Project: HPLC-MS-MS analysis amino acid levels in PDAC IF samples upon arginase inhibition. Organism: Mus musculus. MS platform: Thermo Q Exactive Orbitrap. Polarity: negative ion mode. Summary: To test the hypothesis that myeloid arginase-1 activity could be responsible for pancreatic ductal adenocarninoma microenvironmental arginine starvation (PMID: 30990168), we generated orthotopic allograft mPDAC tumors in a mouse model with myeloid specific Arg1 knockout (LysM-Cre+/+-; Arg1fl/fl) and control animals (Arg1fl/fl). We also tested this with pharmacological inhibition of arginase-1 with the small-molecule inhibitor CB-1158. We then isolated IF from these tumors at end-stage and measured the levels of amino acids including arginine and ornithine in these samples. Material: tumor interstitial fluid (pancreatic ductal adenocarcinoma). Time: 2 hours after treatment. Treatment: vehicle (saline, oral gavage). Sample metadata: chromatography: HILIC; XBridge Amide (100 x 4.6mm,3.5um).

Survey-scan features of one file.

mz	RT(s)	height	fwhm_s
127.9964	575	3.9e5	55
96.7584	575	1.3e5	49
141.0602	577	4.6e5	6
444.9853	577	4.4e5	51
142.0259	577	1.7e5	17
142.0146	577	1.5e5	7
305.0834	577	1.2e5	18
226.0278	577	1.1e5	21
386.8230	577	1.0e5	17
334.0501	577	8.4e4	24
141.0646	578	6.7e5	10
144.0245	578	2.0e5	58
141.8008	579	1.8e5	24
156.9124	579	1.3e5	10
141.0289	581	5.3e5	42
200.9728	582	1.8e5	55
387.0597	582	1.2e5	21
472.0377	582	1.1e5	31
121.0317	582	5.5e4	13
222.8952	584	1.4e5	25
129.0198	584	9.2e4	38
386.7435	584	6.9e4	25
469.0644	585	1.6e5	15
223.1085	585	1.6e5	21
305.1649	585	1.5e5	18
305.2203	585	1.5e5	51
387.2294	585	7.9e4	21
336.0375	585	6.3e4	11
141.0372	586	6.9e5	13
139.6454	586	6.7e4	7
304.9946	588	1.3e5	6
113.0551	588	7.7e4	14
387.0057	589	1.7e5	18
223.1456	589	1.2e5	10
89.0440	589	9.0e4	24
88.9941	589	7.3e4	35
210.0389	589	7.3e4	28
123.0613	589	5.8e4	8
82.0034	590	3.2e5	8
142.0157	592	1.1e5	21
